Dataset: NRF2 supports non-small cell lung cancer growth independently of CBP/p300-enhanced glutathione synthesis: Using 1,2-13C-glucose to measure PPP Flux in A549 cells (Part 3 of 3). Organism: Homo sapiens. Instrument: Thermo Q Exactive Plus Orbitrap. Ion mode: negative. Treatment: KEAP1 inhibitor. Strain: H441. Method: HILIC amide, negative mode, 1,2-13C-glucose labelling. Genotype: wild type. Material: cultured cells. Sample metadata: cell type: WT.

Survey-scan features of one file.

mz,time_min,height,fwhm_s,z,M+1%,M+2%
114.055,6.33,1.5e6,13,-,-,-
119.034,6.35,5.3e5,4,-,-,-
133.008,6.35,3.0e5,10,-,-,-
84.950,6.36,1.4e6,56,-,-,-
82.953,6.36,3.7e6,1,-,-,-
117.009,6.37,3.0e5,2,-,-,-
119.016,6.38,1.3e6,38,-,-,-
129.055,6.38,6.9e5,38,-,-,-
179.055,6.38,3.5e6,29,-,-,-
250.981,6.38,4.1e5,47,-,-,-
96.968,6.39,3.0e6,3,-,-,-
82.953,6.40,3.8e6,4,-,-,-
94.979,6.40,9.6e5,73,-,-,-
133.063,6.40,2.9e5,4,-,-,-
60.017,6.41,4.8e5,1,-,-,-
119.034,6.41,4.8e5,1,-,-,-
119.034,6.43,5.3e5,2,-,-,-
132.964,6.44,2.7e5,3,-,-,-
96.968,6.45,2.8e6,5,-,-,-
116.071,6.45,4.3e5,121,-,-,-
136.023,6.45,4.4e5,3,-,-,-
84.950,6.46,1.4e6,5,-,-,-
683.268,6.48,3.4e5,7,-,-,-
134.046,6.49,1.3e6,41,-,-,-
141.019,6.50,3.8e5,1,-,-,-
96.968,6.51,2.6e6,3,-,-,-
136.023,6.51,4.4e5,3,-,-,-
119.034,6.52,5.5e5,7,-,-,-
115.003,6.53,2.4e6,8,-,-,-
91.030,6.56,1.2e6,17,-,-,-
121.028,6.56,6.8e5,39,1,10,-
292.946,6.56,3.6e5,50,-,-,-
96.968,6.56,2.8e6,3,-,-,-
136.023,6.59,3.7e5,6,-,-,-
310.902,6.59,2.7e5,50,-,-,-
96.968,6.59,2.6e6,5,-,-,-
119.034,6.61,5.3e5,2,-,-,-
78.958,6.62,6.2e5,39,-,-,-
166.983,6.62,6.0e5,49,-,-,-
227.005,6.62,3.3e5,49,-,-,-
119.034,6.64,5.4e5,3,-,-,-
82.953,6.66,4.0e6,15,-,-,-
313.931,6.67,3.4e5,52,-,-,-
82.953,6.68,3.8e6,1,-,-,-
119.034,6.68,5.3e5,5,-,-,-
136.023,6.68,3.0e5,1,-,-,-
171.065,6.69,3.3e5,71,-,-,-
143.915,6.70,2.9e5,71,-,-,-
114.055,6.70,1.3e6,4,-,-,-
121.028,6.70,6.4e5,13,-,-,-
288.909,6.70,3.0e5,21,-,-,-
232.924,6.71,1.4e6,52,-,-,-
96.968,6.74,2.2e6,5,-,-,-
118.926,6.74,2.8e5,69,-,-,-
88.039,6.75,1.5e6,10,-,-,-
89.023,6.79,2.7e6,7,-,-,-
286.912,6.79,6.6e5,45,-,-,-
273.891,6.80,3.3e5,11,-,-,-
82.953,6.81,4.1e6,9,-,-,-
119.034,6.81,5.1e5,4,-,-,-
84.950,6.81,1.5e6,26,-,-,-
117.928,6.82,1.0e6,26,-,-,-
96.968,6.84,1.8e6,2,-,-,-
119.034,6.85,4.3e5,2,-,-,-
61.987,6.85,5.0e6,2,-,-,-
114.055,6.86,1.3e6,3,-,-,-
61.017,6.86,5.1e6,2,-,-,-
254.948,6.86,2.7e5,32,-,-,-
82.953,6.87,3.3e6,1,-,-,-
96.968,6.87,1.7e6,4,-,-,-
236.992,6.87,5.9e5,25,1,19,-
187.009,6.89,4.9e6,24,-,-,-
379.004,6.89,7.5e5,18,1,32,-
189.007,6.89,7.1e5,23,-,-,-
329.022,6.89,2.9e5,11,-,-,-
82.953,6.89,3.2e6,2,-,-,-
343.037,6.89,1.6e6,14,1,31,27
283.029,6.89,1.4e6,38,1,16,-
114.055,6.89,1.2e6,2,-,-,-
184.009,6.89,1.1e6,21,-,-,-
119.034,6.89,4.3e5,3,-,-,-
159.014,6.89,4.2e5,24,-,-,-
303.023,6.89,2.8e5,17,-,-,-
157.035,6.90,2.8e5,19,-,-,-
188.009,6.91,5.5e5,19,-,-,-
301.027,6.91,3.8e5,12,1,32,-
130.086,6.91,7.6e5,6,-,-,-
61.017,6.92,5.0e6,1,-,-,-
201.017,6.92,3.4e5,2,-,-,-
140.985,6.94,3.3e5,53,-,-,-
201.033,6.94,2.7e5,15,-,-,-
89.023,6.95,2.6e6,21,-,-,-
119.034,6.95,4.3e5,3,-,-,-
381.001,6.95,2.7e5,11,-,-,-
117.928,6.95,9.2e5,5,-,-,-
201.016,6.95,3.2e5,10,-,-,-
91.030,6.98,1.2e6,9,-,-,-
96.968,6.99,1.9e6,3,-,-,-
130.086,6.99,9.1e5,16,-,-,-
82.953,7.00,3.5e6,7,-,-,-
